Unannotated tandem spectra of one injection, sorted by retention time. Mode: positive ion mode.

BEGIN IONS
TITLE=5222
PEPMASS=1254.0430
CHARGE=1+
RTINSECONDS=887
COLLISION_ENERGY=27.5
91.9500 4
95.0857 3
183.1758 3
411.3476 16
433.3309 18
439.3799 10
461.3622 9
633.4029 2
633.5092 100
643.5296 80
652.5927 2
END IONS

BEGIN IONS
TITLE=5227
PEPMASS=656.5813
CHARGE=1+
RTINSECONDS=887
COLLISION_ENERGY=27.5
66.9057 20
77.9422 22
91.9475 36
91.9539 100
100.0650 19
151.9977 21
242.9451 21
248.0338 21
END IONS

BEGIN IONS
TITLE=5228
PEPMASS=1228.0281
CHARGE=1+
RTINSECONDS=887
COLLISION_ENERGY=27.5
91.9525 71
184.0749 12
216.9372 12
279.9361 11
433.3319 15
436.9465 12
521.4936 10
617.5114 50
633.5120 100
652.6069 16
1024.6627 14
END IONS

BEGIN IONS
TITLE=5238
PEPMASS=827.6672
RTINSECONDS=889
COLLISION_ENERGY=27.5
86.0968 4
91.9494 3
184.0741 100
185.0777 16
186.0782 7
END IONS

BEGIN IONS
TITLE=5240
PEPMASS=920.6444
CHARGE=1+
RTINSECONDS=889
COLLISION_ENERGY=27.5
80.0858 8
86.0968 21
88.1096 8
91.9497 33
124.8692 9
146.9821 13
168.9395 9
652.6024 100
776.5998 51
835.6677 23
END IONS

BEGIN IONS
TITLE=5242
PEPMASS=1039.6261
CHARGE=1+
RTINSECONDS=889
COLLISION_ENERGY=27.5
86.0966 24
91.9487 24
91.9549 16
98.9848 8
135.1703 8
146.9820 11
485.4219 9
623.3564 10
652.6019 100
776.5941 99
835.6657 40
844.3607 10
877.0574 9
END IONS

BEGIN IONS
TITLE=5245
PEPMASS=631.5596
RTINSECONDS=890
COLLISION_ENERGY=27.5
57.0704 22
91.9522 100
261.9052 23
285.8899 23
327.8062 23
354.4026 21
412.3526 27
413.3549 39
414.3530 33
469.4177 24
472.7879 21
523.8304 22
END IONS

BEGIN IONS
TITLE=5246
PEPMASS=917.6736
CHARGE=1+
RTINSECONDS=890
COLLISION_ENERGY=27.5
86.0968 31
91.9530 35
146.9823 18
181.9298 8
184.0740 83
185.0763 9
215.7602 7
292.3440 8
434.0053 8
519.6275 10
540.3199 11
652.5147 9
652.6024 100
776.5949 66
835.6617 17
858.2028 9
END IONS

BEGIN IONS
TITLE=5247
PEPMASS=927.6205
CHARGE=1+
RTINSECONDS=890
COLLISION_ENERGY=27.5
68.0909 25
75.0459 22
91.9498 100
202.8395 29
400.3340 31
495.4178 32
END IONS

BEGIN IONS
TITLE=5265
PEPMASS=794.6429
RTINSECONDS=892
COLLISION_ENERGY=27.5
86.0968 5
91.9510 11
184.0740 100
264.2702 6
376.9219 3
474.5320 2
689.5769 3
END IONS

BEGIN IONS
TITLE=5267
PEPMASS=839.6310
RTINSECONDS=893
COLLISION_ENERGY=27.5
65.0101 7
66.9769 7
86.0967 41
87.1003 10
91.9494 24
146.9823 96
184.0740 100
200.0731 8
634.5851 15
654.6031 19
655.6093 31
656.6037 45
780.6053 19
786.0175 9
END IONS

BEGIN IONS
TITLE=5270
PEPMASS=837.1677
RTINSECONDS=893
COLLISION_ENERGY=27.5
86.0967 29
87.0999 3
146.9822 25
613.6140 3
652.6024 13
653.6060 100
654.6088 8
776.5930 2
777.5983 28
778.5983 2
END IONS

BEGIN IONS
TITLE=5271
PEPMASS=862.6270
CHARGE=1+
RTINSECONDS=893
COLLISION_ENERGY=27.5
78.9208 18
78.9965 21
86.0966 38
146.9820 42
167.8882 23
170.8261 24
184.0734 100
244.7440 21
258.7440 22
663.1587 26
679.5604 55
823.1561 24
858.6146 26
END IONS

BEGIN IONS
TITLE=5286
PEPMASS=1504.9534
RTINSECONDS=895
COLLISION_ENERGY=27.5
112.5248 7
126.0555 28
138.0551 11
144.0656 16
168.0666 13
179.4614 8
186.0768 39
187.0800 18
204.0874 100
205.0901 21
264.2692 46
265.2730 28
266.2767 7
276.7693 7
282.2795 10
290.0882 8
440.2679 8
633.6370 10
658.6077 8
END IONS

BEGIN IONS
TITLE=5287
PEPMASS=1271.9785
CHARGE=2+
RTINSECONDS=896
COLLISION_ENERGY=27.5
195.9255 7
204.3833 6
259.0688 7
264.8748 8
652.6043 96
653.6089 46
654.6136 10
776.5931 100
777.5944 43
835.6677 67
836.6710 21
922.0562 9
998.6334 11
1558.8187 12
1720.8267 12
END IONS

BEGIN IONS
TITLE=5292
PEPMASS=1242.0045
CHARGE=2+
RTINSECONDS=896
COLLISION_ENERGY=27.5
652.6027 100
653.6063 31
776.5957 93
777.5986 33
778.6011 3
835.6691 50
836.6710 19
END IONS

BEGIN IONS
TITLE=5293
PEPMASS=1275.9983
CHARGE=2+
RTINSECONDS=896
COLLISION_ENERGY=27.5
507.4454 2
612.6084 2
652.6021 92
653.6042 24
776.5956 100
777.5986 29
835.6689 68
836.6719 21
END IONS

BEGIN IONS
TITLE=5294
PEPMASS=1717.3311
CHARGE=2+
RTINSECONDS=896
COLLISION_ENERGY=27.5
652.6026 68
653.6078 27
655.6844 3
671.8390 4
770.3735 3
776.5963 100
777.5994 57
835.6687 94
836.6716 43
2700.2788 5
2956.9561 5
END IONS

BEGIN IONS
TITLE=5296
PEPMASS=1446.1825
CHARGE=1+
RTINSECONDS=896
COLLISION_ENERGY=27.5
124.9659 12
146.9825 25
179.0547 14
314.7314 10
315.2632 12
652.6025 100
653.6051 97
695.0525 14
711.8195 12
776.5952 75
777.6085 57
835.6669 23
836.6599 29
912.7869 12
1196.7335 14
1400.6368 13
END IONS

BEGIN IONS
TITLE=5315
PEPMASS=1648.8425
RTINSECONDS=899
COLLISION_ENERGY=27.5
146.9823 6
652.6024 100
653.6072 6
776.5953 73
777.6012 5
835.6699 24
836.6708 2
END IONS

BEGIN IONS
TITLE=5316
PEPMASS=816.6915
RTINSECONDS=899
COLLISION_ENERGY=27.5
86.0967 3
184.0741 100
185.0776 5
186.0785 4
END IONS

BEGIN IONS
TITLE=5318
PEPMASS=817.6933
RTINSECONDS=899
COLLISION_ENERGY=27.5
86.0967 3
184.0741 100
185.0775 13
END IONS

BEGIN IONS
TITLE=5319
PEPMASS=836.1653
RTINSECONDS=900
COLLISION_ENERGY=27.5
86.0967 38
91.9498 5
91.9551 2
146.9824 25
184.0753 3
447.0809 2
652.6022 100
653.6067 35
776.5954 29
777.5914 13
END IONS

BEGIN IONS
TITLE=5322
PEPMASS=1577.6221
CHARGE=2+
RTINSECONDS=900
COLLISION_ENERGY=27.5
275.7067 10
275.7570 11
302.1280 11
324.9455 11
410.4558 9
419.4833 11
591.1639 10
652.6036 90
653.6094 15
776.5937 100
777.5980 37
831.5992 12
835.6708 57
836.6769 20
934.0613 15
1090.3424 14
1094.9041 14
1199.8125 66
1200.8239 30
END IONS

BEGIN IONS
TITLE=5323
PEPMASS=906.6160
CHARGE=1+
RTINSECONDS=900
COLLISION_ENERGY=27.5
74.9253 6
77.0810 7
80.0731 6
86.0968 46
91.9529 43
105.0767 7
146.9823 100
208.8455 7
221.9313 8
441.3286 7
633.5785 27
655.5536 56
779.5618 39
787.2911 8
838.6247 31
869.9592 8
END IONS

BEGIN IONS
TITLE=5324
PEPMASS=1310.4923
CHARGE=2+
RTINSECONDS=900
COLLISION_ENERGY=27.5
439.4261 9
534.7443 9
652.6015 100
653.6086 27
776.5974 98
777.6003 35
835.6724 76
836.6747 19
2238.4060 15
2467.8633 14
END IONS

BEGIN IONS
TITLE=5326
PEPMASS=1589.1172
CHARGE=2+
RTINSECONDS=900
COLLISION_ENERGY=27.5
219.7802 9
234.7249 10
241.4195 10
254.1363 10
652.6014 100
653.6083 23
776.5935 96
777.6000 24
835.6598 64
836.6693 18
END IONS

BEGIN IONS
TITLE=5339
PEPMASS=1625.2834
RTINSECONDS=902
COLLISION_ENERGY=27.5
146.9817 27
184.0733 14
470.8541 11
594.9442 11
607.5574 13
626.5861 43
627.5918 26
629.5544 22
652.6056 100
653.6084 37
654.6113 17
655.5620 16
669.7627 11
750.5806 34
751.5908 22
776.5972 65
777.5986 18
778.6050 19
779.5682 18
835.6699 31
836.6678 12
859.6766 13
END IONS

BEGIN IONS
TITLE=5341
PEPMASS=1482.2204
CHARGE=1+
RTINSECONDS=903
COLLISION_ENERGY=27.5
127.1478 8
138.0570 8
146.9822 16
652.6012 100
653.6032 12
721.5131 10
776.5967 46
777.5876 12
779.6378 11
835.6636 27
1380.8518 11
1454.7843 11
1456.9700 10
END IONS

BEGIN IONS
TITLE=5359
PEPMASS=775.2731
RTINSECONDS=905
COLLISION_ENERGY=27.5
86.0968 3
91.0577 5
91.9504 7
108.9912 2
149.0455 4
167.0567 9
168.0562 3
184.0740 100
185.0774 5
221.0862 3
225.0442 11
226.0441 4
227.0416 3
239.0958 21
240.0964 12
241.0942 7
295.1049 3
299.0620 7
300.0638 5
301.0602 6
684.4321 2
761.5196 2
END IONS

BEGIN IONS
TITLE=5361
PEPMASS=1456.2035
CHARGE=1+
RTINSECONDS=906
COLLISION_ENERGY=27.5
146.9828 18
197.0163 8
392.1229 9
418.8969 8
626.5868 58
652.6025 100
750.5773 46
761.8820 8
776.5956 64
809.6464 20
835.6598 25
843.4671 9
1000.1491 10
1074.9211 10
END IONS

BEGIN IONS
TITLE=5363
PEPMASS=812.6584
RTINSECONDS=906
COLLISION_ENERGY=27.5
57.0704 4
69.9496 2
71.0859 4
81.0702 3
85.1013 2
86.0967 31
95.0858 4
97.1016 3
109.1016 2
146.9823 100
184.0740 45
188.0094 2
469.2682 3
607.5679 22
627.5872 3
628.5953 4
629.5416 29
753.5441 9
END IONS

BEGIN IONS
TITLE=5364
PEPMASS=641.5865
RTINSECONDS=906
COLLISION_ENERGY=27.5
57.0340 35
57.0704 88
71.0860 100
85.1015 67
91.9506 39
END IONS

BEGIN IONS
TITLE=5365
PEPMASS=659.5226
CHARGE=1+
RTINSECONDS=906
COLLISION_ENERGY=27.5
54.9960 13
91.9488 29
91.9548 36
297.9815 18
437.3616 40
640.7251 20
652.9524 18
659.5161 100
END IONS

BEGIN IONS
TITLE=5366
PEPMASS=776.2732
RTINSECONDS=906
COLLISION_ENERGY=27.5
75.0716 4
91.0581 6
91.9517 23
146.9836 5
167.0561 9
184.0739 100
185.0771 15
225.0441 7
227.0414 6
239.0957 15
241.0941 14
301.0607 5
427.6985 6
486.5894 6
652.6023 11
END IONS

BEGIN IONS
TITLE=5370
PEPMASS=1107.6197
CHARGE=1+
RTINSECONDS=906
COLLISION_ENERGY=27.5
91.9531 92
652.6013 100
707.3310 28
776.5914 52
END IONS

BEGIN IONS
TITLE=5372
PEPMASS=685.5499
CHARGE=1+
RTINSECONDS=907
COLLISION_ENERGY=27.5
51.9241 25
53.9633 24
77.9992 25
91.9519 100
101.8992 30
145.0570 27
213.1558 29
443.0021 31
END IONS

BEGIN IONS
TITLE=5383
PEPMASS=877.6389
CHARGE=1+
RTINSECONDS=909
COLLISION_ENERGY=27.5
86.0967 25
91.9509 4
146.9822 19
184.0739 26
185.0775 3
586.5912 2
626.5867 100
750.5795 74
809.6541 17
END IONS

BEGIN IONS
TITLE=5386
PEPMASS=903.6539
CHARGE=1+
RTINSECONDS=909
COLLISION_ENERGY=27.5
86.0966 19
91.9501 18
129.0952 2
135.0793 2
146.9821 11
158.9372 2
184.0747 8
233.8987 2
612.6107 4
652.6025 100
776.5948 59
835.6744 14
END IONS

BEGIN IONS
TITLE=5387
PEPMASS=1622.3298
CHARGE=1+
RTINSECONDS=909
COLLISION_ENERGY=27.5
146.9818 17
184.0744 14
276.1743 11
348.0653 11
362.8265 11
396.3761 11
626.5876 99
627.5927 52
651.7031 13
652.6005 100
653.6058 60
750.5847 69
751.5843 70
776.5970 65
777.5982 35
809.6562 26
810.6591 23
832.0759 14
835.6741 29
836.6780 15
1015.4548 15
1327.3500 17
END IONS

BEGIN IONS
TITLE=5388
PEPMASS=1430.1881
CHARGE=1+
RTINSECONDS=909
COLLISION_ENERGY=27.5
113.9274 5
146.9823 10
241.8989 4
415.9201 4
478.3488 4
522.8988 4
572.9919 5
626.5873 100
627.5933 5
658.0982 4
750.5797 77
809.6488 21
940.3901 5
964.4185 5
1289.6216 5
END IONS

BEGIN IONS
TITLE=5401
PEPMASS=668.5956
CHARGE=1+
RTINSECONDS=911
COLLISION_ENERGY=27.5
76.0689 2
91.9494 7
91.9553 4
205.8181 2
305.0570 2
354.4094 2
668.5977 100
END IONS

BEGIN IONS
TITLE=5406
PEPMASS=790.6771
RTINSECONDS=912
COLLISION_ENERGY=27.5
86.0967 4
184.0741 100
185.0776 4
186.0786 3
END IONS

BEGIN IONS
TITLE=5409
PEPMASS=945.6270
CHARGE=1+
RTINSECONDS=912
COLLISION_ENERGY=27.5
84.8884 5
86.0968 19
91.9520 23
146.9823 22
426.7466 5
488.7341 5
626.5868 100
717.8975 5
750.5790 69
801.0990 6
809.6514 19
END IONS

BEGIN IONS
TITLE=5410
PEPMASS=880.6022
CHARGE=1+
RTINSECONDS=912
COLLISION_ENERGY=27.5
62.0657 8
86.0971 41
91.9488 29
91.9550 21
146.9826 100
184.0748 38
212.8800 10
241.7546 10
247.2158 11
345.1150 9
607.5685 35
629.5446 51
700.8644 13
753.5536 31
812.6140 46
END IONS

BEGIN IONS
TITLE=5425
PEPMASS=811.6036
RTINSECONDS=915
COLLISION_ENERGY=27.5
86.0967 28
87.1005 6
91.9481 3
91.9543 7
146.9823 25
184.0739 51
185.0774 5
252.2702 8
253.2729 5
264.2693 100
265.2727 60
282.2805 11
283.2839 8
357.9093 3
588.6023 3
613.6148 3
626.5866 7
627.5905 22
628.5944 73
631.6261 4
751.5867 5
752.5887 24
END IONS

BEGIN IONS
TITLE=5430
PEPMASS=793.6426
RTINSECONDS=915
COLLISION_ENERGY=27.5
184.0739 4
252.2692 10
253.2724 5
264.2694 100
265.2727 60
282.2803 9
283.2831 5
613.6130 3
615.6284 3
631.6277 2
END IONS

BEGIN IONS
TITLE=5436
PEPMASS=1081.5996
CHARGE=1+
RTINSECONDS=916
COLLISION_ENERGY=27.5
86.0967 22
91.9501 70
150.9827 14
390.6591 14
626.5828 100
750.5804 71
809.6589 31
830.5561 15
END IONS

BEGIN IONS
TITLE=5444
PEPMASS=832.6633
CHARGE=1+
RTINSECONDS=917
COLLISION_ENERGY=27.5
91.9547 1
184.0746 1
522.3076 1
535.8981 1
550.8006 1
652.6081 1
761.4087 1
832.6666 100
END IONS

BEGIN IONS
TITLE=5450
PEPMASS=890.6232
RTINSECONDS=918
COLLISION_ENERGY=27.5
82.9248 13
91.9529 51
146.9820 36
184.0750 59
188.2103 13
207.9606 11
316.7808 13
365.7821 13
375.2490 16
453.2425 14
641.5223 15
724.3505 13
763.5618 27
832.6672 100
END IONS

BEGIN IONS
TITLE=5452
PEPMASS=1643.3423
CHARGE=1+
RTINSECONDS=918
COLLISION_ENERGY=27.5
157.1024 2
177.4621 2
262.8149 3
323.9270 2
515.3140 3
816.5197 3
832.6656 100
833.6698 88
1010.7369 4
END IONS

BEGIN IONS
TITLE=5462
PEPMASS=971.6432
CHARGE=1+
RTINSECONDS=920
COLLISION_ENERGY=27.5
91.9524 30
288.1674 23
527.0713 24
652.5986 100
728.8112 27
776.5867 62
962.1609 27
END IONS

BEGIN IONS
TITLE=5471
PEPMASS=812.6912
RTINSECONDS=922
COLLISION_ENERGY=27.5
71.0861 3
86.0968 18
91.9497 10
146.9822 33
184.0740 100
185.0772 3
264.2697 10
265.2729 9
283.1402 2
358.0762 2
607.5656 8
614.3086 3
629.5482 13
753.5515 2
END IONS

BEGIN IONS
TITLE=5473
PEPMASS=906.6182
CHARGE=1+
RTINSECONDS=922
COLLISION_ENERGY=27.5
70.9057 9
86.0968 29
91.9493 24
146.9821 100
212.0278 9
232.0093 10
333.7820 11
533.3539 12
570.2212 11
570.5466 12
633.5822 23
655.5700 62
779.5558 28
838.6357 18
END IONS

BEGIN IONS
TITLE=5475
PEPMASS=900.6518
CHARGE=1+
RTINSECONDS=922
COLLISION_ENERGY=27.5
91.9517 100
184.0746 27
196.0420 20
356.8448 19
372.3811 18
384.7955 18
465.0004 18
469.0303 18
832.6667 79
884.3798 26
END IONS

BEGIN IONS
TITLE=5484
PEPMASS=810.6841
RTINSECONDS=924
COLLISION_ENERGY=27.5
86.0967 26
91.9505 13
146.9822 33
184.0739 100
194.0921 2
252.2700 6
257.7800 2
264.2693 53
282.2802 8
569.8569 2
605.5440 2
626.5864 10
627.5919 69
751.5862 24
END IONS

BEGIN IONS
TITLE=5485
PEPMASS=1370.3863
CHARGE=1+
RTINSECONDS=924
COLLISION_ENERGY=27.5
167.0551 50
190.0004 53
203.7731 52
238.8866 47
285.0106 57
355.0718 100
359.0315 79
745.2281 50
867.6689 54
1344.8177 70
END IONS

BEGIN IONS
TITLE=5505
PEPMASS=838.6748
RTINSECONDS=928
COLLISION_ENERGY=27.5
69.9141 4
80.0326 5
86.0966 35
91.9485 11
91.9543 9
146.9824 88
169.9303 5
184.0740 58
250.3036 5
264.0964 5
440.1267 5
633.5821 20
655.5521 31
779.5865 11
838.6757 100
END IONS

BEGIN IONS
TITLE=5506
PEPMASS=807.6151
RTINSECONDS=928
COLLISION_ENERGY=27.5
91.9513 79
184.0744 100
201.9101 27
387.2931 37
388.2978 50
END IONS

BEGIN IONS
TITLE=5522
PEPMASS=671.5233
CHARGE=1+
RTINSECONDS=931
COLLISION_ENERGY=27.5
91.9540 15
100.9108 7
146.0008 7
172.0667 7
214.2469 7
491.0945 8
529.3850 15
585.4440 10
615.4629 12
671.5232 100
END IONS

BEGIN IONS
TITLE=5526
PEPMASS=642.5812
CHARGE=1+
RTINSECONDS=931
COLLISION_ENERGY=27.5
90.0380 7
91.9523 18
109.1020 5
219.9827 6
307.3021 6
386.9395 6
425.3631 11
465.7009 6
578.5834 10
642.5820 100
END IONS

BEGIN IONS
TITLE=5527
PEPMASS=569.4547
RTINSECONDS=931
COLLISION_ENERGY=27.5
91.9475 19
91.9538 28
143.1098 12
244.1453 12
315.3546 10
363.7875 10
512.3911 17
513.3934 22
569.4559 100
END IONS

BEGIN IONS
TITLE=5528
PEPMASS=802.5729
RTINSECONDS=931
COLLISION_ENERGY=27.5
59.9771 3
62.9630 3
78.0423 3
86.0966 3
91.9516 14
124.9374 3
151.9250 3
167.9803 7
184.0740 100
185.0774 9
268.9436 3
343.8216 3
485.7970 3
648.6111 4
802.5732 27
END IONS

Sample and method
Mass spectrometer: Thermo Q Exactive Orbitrap
Sample: run type: pooled QC; chromatography: Reversed phase; Thermo Acclaim C30 (150 x 2.1mm,3um); material: Blood (plasma)
Dataset: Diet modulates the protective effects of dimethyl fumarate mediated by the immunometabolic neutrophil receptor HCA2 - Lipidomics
